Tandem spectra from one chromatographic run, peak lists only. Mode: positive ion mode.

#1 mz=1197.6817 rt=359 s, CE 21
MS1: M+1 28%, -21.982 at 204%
1197.6829 100
1179.6747 10
885.6074 2
884.6058 17
744.5345 1
704.5414 1
336.0665 26
132.9871 1

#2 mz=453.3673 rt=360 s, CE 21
453.3687 21
351.3937 14
333.7561 13
233.9833 14
121.1020 13
61.0841 32
60.8995 12
60.0808 100
59.9898 13

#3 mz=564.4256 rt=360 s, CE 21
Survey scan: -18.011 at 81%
436.5182 36
423.3831 100
405.3933 36
321.2984 41
207.0274 49
104.1069 43
70.9544 43
69.9120 40
61.9283 33

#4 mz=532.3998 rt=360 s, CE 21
532.4006 11
530.3437 10
513.1174 9
444.4031 11
413.2674 23
290.6948 10
228.7343 9
178.1369 9
142.1227 100
139.0511 10
62.0692 9

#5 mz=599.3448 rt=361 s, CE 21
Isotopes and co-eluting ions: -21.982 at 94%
599.3447 100
314.0844 26
282.0842 9
239.1261 8
140.8475 8
110.8719 7
98.9949 8

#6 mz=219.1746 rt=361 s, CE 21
219.1743 100
135.9557 2
122.9938 2
105.0730 2
99.9305 2
75.8907 2

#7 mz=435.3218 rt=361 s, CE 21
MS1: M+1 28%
435.3224 100
239.8931 25
177.8156 24
139.0735 27
111.9081 24
95.0297 27
72.1066 25

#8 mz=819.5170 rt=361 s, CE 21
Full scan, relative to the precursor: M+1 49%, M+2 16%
429.2399 100
337.2742 12
245.7655 11
184.0735 22
113.1122 10
101.1083 9

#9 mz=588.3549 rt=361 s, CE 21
579.8539 33
579.3496 89
575.3159 25
333.9366 24
323.1241 26
306.1571 25
265.2712 25
264.2683 100
78.0591 26
72.8996 27
67.9588 24

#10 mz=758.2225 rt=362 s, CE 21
758.2214 100
605.8847 3
503.1072 9
429.0891 22
415.0369 19
413.2656 6
359.0274 18
355.0702 13
344.9767 3
341.0179 8
299.0615 32
281.0517 18
239.0950 5
225.0431 6
221.0845 12
184.0733 36
149.0447 5
128.9275 3
104.8793 3

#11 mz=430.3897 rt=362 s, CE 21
430.3903 33
401.7193 7
360.0287 11
343.9491 7
284.2863 6
158.9639 77
98.9841 12
89.0669 7
64.9775 7
60.0808 100

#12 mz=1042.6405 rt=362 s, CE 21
853.3456 100
558.7464 84
547.7166 100
286.2591 72
239.9177 74
203.0371 69

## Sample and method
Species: Homo sapiens; human cytomegalovirus
Acquired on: Thermo Orbitrap Exploris 240
Material: cultured primary fibroblast cells
Strain: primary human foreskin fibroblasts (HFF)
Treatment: HCMV infection with vehicle (water)
Time: 72 hours post infection
Method: positive mode, reversed phase C18
Sample: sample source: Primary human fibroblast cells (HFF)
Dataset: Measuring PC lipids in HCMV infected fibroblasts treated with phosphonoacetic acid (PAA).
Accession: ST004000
